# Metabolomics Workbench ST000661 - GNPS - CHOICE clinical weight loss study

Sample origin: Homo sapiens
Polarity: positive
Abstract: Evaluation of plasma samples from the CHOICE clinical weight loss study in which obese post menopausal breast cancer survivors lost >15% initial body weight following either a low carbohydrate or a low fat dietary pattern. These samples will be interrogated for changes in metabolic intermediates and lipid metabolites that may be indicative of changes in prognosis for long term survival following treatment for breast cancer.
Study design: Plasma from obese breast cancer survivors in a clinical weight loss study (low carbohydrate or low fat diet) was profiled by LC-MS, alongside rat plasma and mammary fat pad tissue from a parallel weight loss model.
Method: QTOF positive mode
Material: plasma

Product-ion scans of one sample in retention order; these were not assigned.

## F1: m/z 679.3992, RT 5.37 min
mz,intensity
59.064,8
86.097,1
184.074,11
185.073,2
186.071,1
239.082,2
619.193,1
621.316,2
621.355,9
679.400,100

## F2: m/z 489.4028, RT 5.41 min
mz,intensity
59.063,36
59.072,26
59.091,7
195.037,18
431.361,100
468.794,35

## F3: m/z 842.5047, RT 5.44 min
mz,intensity
125.000,2
162.955,1
162.961,1
184.073,33
262.253,2
264.266,1
500.476,1
500.491,1
502.335,2
518.494,2
520.359,1
659.425,2
783.433,16
783.463,2
783.489,1
804.549,17
842.511,100

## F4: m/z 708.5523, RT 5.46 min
mz,intensity
184.074,31
250.260,9
280.265,12
280.279,5
346.012,8
426.250,23
455.792,13
488.484,70
488.505,7
504.887,10
506.488,100
638.421,6
649.438,11
650.424,11
668.436,36
668.446,8
678.975,8
679.000,81
706.268,8

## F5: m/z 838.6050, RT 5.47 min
mz,intensity
184.073,17
643.475,5
741.539,6
779.527,2
780.552,100
838.601,17

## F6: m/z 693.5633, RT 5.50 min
mz,intensity
184.073,100
185.078,19
186.081,13
187.081,9
693.571,69

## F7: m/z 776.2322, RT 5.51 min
mz,intensity
147.068,2
149.047,1
184.073,4
207.033,3
221.083,3
223.063,7
266.998,6
281.052,17
285.011,1
297.082,8
315.090,1
341.017,13
355.070,38
359.030,1
371.101,39
389.111,3
415.035,4
429.090,20
445.118,25
503.104,17
519.137,5
730.546,3
741.196,15
776.232,100

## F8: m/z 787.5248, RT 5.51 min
mz,intensity
184.073,12
184.096,2
185.073,1
444.220,2
444.244,1
503.292,2
506.254,2
646.497,10
668.422,5
668.455,3
728.455,5
728.496,3
729.525,3
782.583,1
785.047,1
787.526,100

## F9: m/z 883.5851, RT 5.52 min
mz,intensity
184.074,30
283.022,3
689.557,100
786.516,11
883.586,26

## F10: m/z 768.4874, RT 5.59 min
mz,intensity
86.100,1
162.955,2
184.073,20
185.075,2
310.310,3
585.427,3
627.535,1
709.404,5
709.423,12
709.458,4
766.028,1
768.494,100

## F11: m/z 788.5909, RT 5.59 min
mz,intensity
184.073,15
730.538,100
788.589,20

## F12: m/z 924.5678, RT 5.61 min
mz,intensity
184.073,14
730.536,100
924.568,24

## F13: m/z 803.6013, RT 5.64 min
mz,intensity
184.073,3
203.143,3
219.175,100
220.178,78
221.181,20
620.472,5
730.471,4
744.465,5
786.533,30

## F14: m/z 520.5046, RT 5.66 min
mz,intensity
97.102,3
252.265,14
256.266,7
264.267,71
282.284,16
502.491,3
502.515,7
520.509,100

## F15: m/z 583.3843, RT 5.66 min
mz,intensity
163.109,4
195.037,15
219.175,100
299.138,2
371.050,2
565.086,3
583.385,32

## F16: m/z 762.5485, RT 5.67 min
mz,intensity
125.001,2
184.073,21
450.304,1
494.323,1
502.323,1
508.328,1
573.477,2
573.503,1
579.493,2
621.485,32
703.483,2
704.522,1
704.565,1
756.555,3
760.141,1
762.553,100

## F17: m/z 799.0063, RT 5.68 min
mz,intensity
124.999,9
184.073,100
185.080,22
186.079,16

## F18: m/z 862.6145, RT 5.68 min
mz,intensity
184.073,22
264.267,3
476.310,4
520.512,13
538.517,6
634.985,2
780.538,10
794.512,4
804.548,100
844.569,5
844.625,18
854.520,3
862.613,32

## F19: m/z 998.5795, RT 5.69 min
mz,intensity
184.073,11
804.549,100
998.575,29

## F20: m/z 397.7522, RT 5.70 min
mz,intensity
86.099,7
162.941,7
163.018,13
222.048,2
293.179,30
319.194,100
319.216,7
337.195,7
337.223,4
397.753,32

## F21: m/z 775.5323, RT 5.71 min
mz,intensity
184.072,24
185.073,8
476.287,3
476.316,6
502.327,22
573.485,13
648.426,1
735.431,20
773.072,12
775.530,100

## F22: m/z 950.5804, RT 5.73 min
mz,intensity
184.073,10
756.552,100
950.583,22

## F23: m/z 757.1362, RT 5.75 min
mz,intensity
86.099,3
125.000,6
184.073,100

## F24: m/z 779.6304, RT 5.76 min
mz,intensity
125.001,2
146.981,5
184.074,100
574.498,7
596.477,31
719.456,4
720.470,35
720.511,2
778.079,4

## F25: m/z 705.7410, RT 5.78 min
mz,intensity
86.099,2
125.000,5
184.074,100
185.076,49
186.078,23
687.569,6
703.341,4

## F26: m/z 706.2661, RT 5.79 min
mz,intensity
125.002,7
184.073,100
185.076,38
186.077,18
687.568,2
703.380,4

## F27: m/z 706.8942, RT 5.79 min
mz,intensity
125.000,3
184.073,100
185.076,46
186.078,38
187.081,5
688.569,5
704.357,3

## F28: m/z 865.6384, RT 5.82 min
mz,intensity
86.097,2
184.073,8
185.078,1
264.272,5
265.277,5
503.499,1
504.494,3
521.512,9
522.511,5
523.509,1
523.537,1
539.534,1
605.540,1
794.577,9
806.571,7
807.571,51
847.621,19
865.641,100

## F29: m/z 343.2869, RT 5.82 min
mz,intensity
56.054,2
67.059,5
71.082,4
82.067,5
86.099,11
86.110,3
121.102,4
124.998,12
166.075,10
184.074,100
256.263,3
264.267,81
264.290,3
326.127,4
343.288,12

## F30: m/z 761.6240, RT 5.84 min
mz,intensity
86.098,5
124.998,4
166.065,3
184.074,85
185.080,3
186.072,3
188.080,3
478.329,5
479.332,3
500.321,2
520.517,3
524.330,5
598.492,4
633.411,3
703.570,100
703.618,2
756.546,7
761.625,13

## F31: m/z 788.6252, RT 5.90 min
mz,intensity
184.074,39
502.322,3
599.500,4
605.514,3
647.504,91
729.502,3
788.622,100

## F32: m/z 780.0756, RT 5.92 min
mz,intensity
184.074,100
185.084,5
186.086,7
595.466,9
596.463,15
596.483,3
746.588,3
780.065,7

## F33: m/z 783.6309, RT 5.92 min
mz,intensity
125.001,5
184.074,100
185.077,28
781.087,11

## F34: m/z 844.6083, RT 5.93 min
mz,intensity
184.075,13
185.081,3
264.268,7
264.290,1
352.147,2
502.489,2
504.518,2
520.513,7
661.411,3
661.446,4
661.479,2
785.449,29
786.540,3
786.580,15
818.567,2
826.712,2
844.606,100

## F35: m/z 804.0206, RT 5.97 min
mz,intensity
124.998,4
146.984,3
184.074,100
185.077,6
186.078,2
219.177,3
472.243,3
504.335,7
620.474,15
620.492,17
621.485,10
744.468,12
745.482,12
745.498,4
745.558,51
745.587,15
783.902,2
786.034,4

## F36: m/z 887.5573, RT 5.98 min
mz,intensity
131.095,3
283.028,8
284.024,3
341.306,20
627.531,100
887.548,52

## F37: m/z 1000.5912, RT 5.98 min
mz,intensity
184.073,12
806.568,100
1000.598,16

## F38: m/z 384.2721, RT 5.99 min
mz,intensity
86.101,5
162.946,37
222.021,20
222.037,3
262.256,11
375.266,20
384.272,100

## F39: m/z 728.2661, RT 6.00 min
mz,intensity
184.074,100
547.522,24
668.479,30

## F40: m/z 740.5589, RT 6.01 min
mz,intensity
184.073,17
263.237,1
557.518,1
599.501,47
681.503,2
740.553,100
